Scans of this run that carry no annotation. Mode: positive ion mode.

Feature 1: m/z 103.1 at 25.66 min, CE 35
60.1	64
81.9	100
82.6	6
90.7	69

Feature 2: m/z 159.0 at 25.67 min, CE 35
91.0	6
96.9	37
107.0	48
115.1	8
116.3	7
116.9	100
117.9	7
128.9	4
137.3	8
138.3	6
141.1	4
146.7	5

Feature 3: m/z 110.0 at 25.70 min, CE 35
89.6	100
98.4	31

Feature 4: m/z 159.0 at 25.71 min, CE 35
91.0	8
96.9	37
106.9	53
115.0	7
116.2	7
116.9	100
118.0	7
137.3	7
138.3	5
141.0	4
146.3	6

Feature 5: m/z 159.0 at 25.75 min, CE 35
90.9	6
96.9	35
106.9	50
115.0	7
116.9	100
118.0	6
137.3	7
138.2	6
146.3	7
147.3	4

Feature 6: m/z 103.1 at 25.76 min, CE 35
59.9	60
81.8	100
90.7	61

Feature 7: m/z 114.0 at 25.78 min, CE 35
72.1	11
72.9	23
85.1	4
85.9	11
93.3	100
96.0	15
97.1	9
102.2	49
104.5	9
105.1	4
108.4	5
110.9	6
113.7	5

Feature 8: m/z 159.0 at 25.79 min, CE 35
91.0	6
96.9	33
106.9	47
115.0	7
117.0	100
117.9	5
129.0	4
137.6	8
141.0	4
146.3	5
147.2	4

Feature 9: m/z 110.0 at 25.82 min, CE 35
89.5	100
98.4	47

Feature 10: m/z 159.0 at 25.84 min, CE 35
91.0	22
96.9	100
107.0	6
113.0	8
115.0	23
117.0	10
117.9	14
128.9	10
131.1	6
138.2	9

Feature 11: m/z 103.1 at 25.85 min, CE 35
60.0	89
81.8	100
90.7	70

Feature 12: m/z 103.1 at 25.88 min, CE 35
59.9	81
81.8	100
90.7	50
99.7	5

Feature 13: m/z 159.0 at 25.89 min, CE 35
91.0	16
97.0	100
107.0	6
112.9	9
115.0	18
117.0	9
118.0	14
128.9	13
131.0	5
138.0	4
147.1	8

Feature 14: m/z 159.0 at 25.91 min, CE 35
91.0	6
97.0	37
107.0	52
115.0	6
116.2	7
116.9	100
117.9	6
128.8	5
137.4	5
138.3	5
141.1	4
146.3	7

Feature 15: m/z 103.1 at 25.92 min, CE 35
59.9	68
81.8	100
90.7	64

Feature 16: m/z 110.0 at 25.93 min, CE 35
89.5	100
98.3	40

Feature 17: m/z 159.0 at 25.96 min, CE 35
91.0	17
96.9	100
107.0	6
112.9	10
114.1	5
115.0	18
117.0	8
118.0	15
128.9	11
131.1	6
138.1	13
146.8	4

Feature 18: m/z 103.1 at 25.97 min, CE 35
59.9	74
81.8	100
90.8	59

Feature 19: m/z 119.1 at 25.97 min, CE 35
60.0	21
69.1	86
70.0	4
77.9	4
90.4	8
91.1	31
98.4	100
99.1	8
106.2	5
107.4	61
110.0	83
113.4	5
118.9	32

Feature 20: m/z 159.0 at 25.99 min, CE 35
91.0	6
96.9	33
106.9	48
114.9	7
116.1	5
116.9	100
117.9	6
128.9	5
137.3	5
138.2	5
146.2	5

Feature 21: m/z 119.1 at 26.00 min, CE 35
59.9	16
69.1	75
91.1	45
96.8	6
98.5	100
99.1	12
100.9	11
107.3	59
108.1	9
110.1	95
116.2	7
118.8	54
119.5	8

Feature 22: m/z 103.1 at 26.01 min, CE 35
60.0	71
81.8	100
90.7	64

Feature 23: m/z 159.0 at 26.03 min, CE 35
91.0	6
96.9	35
106.9	48
115.1	7
116.9	100
117.9	5
137.4	5
141.1	4
146.6	7

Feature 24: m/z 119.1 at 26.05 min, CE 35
60.0	8
69.0	62
91.0	38
97.9	26
98.5	74
101.0	6
104.7	7
107.3	68
108.1	5
110.0	100
118.9	17

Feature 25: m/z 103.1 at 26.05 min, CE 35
60.0	71
81.9	100
90.7	66

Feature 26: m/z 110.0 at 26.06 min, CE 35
89.5	100
98.4	40

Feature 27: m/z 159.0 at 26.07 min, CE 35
91.0	6
96.9	33
107.0	47
115.0	7
116.9	100
118.0	6
137.4	6
138.3	4
141.0	4
146.6	5

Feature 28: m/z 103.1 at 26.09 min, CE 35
59.9	70
81.8	100
90.8	66

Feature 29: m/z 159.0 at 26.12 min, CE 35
91.0	6
96.9	33
106.9	51
114.9	6
117.0	100
117.9	6
128.9	5
137.3	5
138.3	5
146.4	6
147.4	4

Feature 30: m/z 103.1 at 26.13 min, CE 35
60.0	75
81.8	100
90.7	61

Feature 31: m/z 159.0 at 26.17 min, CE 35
91.0	15
96.9	100
107.0	6
112.9	7
115.0	19
117.0	8
118.0	13
128.9	10
131.0	5
138.2	12
141.1	5
147.2	6

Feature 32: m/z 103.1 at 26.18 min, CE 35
59.9	75
81.9	100
90.8	58

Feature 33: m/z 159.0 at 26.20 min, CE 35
90.9	16
96.9	100
107.0	6
113.0	6
114.2	6
115.0	17
116.9	13
117.9	16
129.0	10
131.0	6
138.2	9
141.1	5

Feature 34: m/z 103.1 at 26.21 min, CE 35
60.0	71
81.8	100
90.7	71

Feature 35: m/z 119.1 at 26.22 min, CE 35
60.1	16
69.0	50
88.0	4
91.1	49
98.4	100
99.1	13
107.3	54
108.0	5
110.0	80
113.3	4
115.7	8
116.5	6
118.9	44

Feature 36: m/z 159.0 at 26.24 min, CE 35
91.0	17
96.9	100
106.9	7
112.9	6
114.1	6
115.0	20
117.0	9
118.0	15
128.8	11
131.0	7
138.2	8
141.1	6
146.9	4
147.6	4

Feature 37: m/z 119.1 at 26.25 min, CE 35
60.0	19
69.1	55
78.1	5
91.0	49
95.9	4
98.4	100
99.1	14
100.9	9
104.2	6
105.9	7
107.3	44
107.9	6
110.1	69
118.9	49

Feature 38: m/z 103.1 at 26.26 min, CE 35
60.0	80
81.8	100
90.7	65
99.8	4

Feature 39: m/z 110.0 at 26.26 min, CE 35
89.5	100
98.4	60

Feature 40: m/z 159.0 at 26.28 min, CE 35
90.9	5
96.9	34
107.0	43
115.0	8
116.9	100
118.0	5
137.3	7
146.3	7

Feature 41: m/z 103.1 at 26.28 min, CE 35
60.0	71
81.8	100
90.7	62

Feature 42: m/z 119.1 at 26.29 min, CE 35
59.9	17
69.0	44
78.0	5
91.1	30
98.4	100
107.3	36
110.0	75
117.0	5
119.0	25

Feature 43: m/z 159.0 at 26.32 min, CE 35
90.9	6
96.9	31
107.0	46
115.0	8
116.1	5
117.0	100
118.0	6
129.0	4
137.3	6
138.3	4
146.2	6
147.3	4

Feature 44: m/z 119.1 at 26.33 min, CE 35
59.9	18
69.1	87
86.9	6
91.0	50
97.0	4
98.4	100
100.6	10
104.5	6
106.6	7
107.2	75
108.0	8
109.9	99
110.6	5
116.0	7
118.9	32

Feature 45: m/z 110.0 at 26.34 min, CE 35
89.6	100
98.3	35

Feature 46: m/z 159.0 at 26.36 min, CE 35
72.1	4
91.0	17
97.0	100
107.0	6
113.0	7
114.0	5
115.0	19
117.0	11
117.9	13
128.9	11
131.0	6
138.1	11
141.0	5
146.8	7

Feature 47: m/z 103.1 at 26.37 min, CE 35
59.9	70
81.8	100
90.7	55

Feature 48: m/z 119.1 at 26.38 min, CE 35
60.0	13
69.0	94
72.9	5
77.0	6
78.0	7
91.1	37
96.4	10
97.9	22
98.6	97
99.9	5
101.1	6
106.2	10
107.3	85
108.2	13
110.1	100
117.1	5
118.9	52

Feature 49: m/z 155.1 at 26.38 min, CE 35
93.0	4
96.9	11
109.0	6
111.0	9
113.3	6
113.9	33
127.0	5
134.4	94
137.1	12
143.3	100
152.3	7

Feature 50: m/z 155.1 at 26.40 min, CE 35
97.1	7
109.1	8
110.9	6
113.0	10
114.0	27
133.4	6
134.6	100
137.1	10
142.5	12
143.5	97
152.2	4
155.0	4

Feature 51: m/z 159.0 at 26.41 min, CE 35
90.9	15
97.0	100
107.0	6
113.0	7
114.2	6
115.1	20
116.9	9
118.0	15
129.0	9
131.0	5

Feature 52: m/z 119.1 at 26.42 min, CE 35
60.0	16
69.1	58
86.1	4
91.1	31
98.4	100
99.0	9
107.3	51
109.9	63
119.0	30

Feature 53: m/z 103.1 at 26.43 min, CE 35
59.9	73
81.8	100
90.7	65

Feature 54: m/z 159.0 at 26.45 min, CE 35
91.0	12
96.9	100
107.0	4
112.9	8
115.0	16
117.0	10
118.0	12
128.9	13
131.0	4
138.1	10
147.1	9
149.8	4

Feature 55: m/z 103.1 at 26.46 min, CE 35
60.0	69
81.8	100
90.7	65

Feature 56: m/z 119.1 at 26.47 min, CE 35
60.0	11
69.0	64
87.0	5
91.0	38
97.1	17
98.4	100
99.0	8
100.9	7
104.8	12
106.9	20
107.5	36
110.0	94
116.2	7
118.9	41

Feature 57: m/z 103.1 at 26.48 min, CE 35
81.5	100
90.3	38

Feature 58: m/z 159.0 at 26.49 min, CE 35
91.0	17
97.0	100
106.9	4
113.0	8
114.3	7
114.9	20
117.0	10
118.0	13
128.9	11
131.0	7
138.0	4
141.0	4
146.9	5

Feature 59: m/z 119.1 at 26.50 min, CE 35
60.0	20
69.0	73
86.8	7
90.0	6
91.1	36
97.4	5
98.4	87
99.1	11
101.1	4
107.2	56
108.0	8
110.0	100
110.6	8
119.0	45

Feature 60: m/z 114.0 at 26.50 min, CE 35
55.1	7
68.9	8
70.0	7
71.1	7
72.1	24
73.0	33
81.4	5
83.0	4
85.0	5
86.1	8
92.9	68
93.6	100
96.0	24
96.8	6
101.7	54
102.5	49
104.7	11
113.6	9

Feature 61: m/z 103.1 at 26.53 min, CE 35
60.0	75
81.8	100
90.8	63

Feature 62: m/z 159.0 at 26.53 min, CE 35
90.9	22
97.0	100
107.0	8
113.0	9
114.3	5
115.0	16
117.1	11
118.0	13
129.0	13
131.2	6
138.0	4
147.1	7

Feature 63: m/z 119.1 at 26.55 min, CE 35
60.1	17
69.0	100
87.1	7
91.0	42
97.2	9
98.4	93
99.3	5
106.8	8
107.6	30
110.0	72
119.0	39

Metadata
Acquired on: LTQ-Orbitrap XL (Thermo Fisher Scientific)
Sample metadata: a blank or control run
Title: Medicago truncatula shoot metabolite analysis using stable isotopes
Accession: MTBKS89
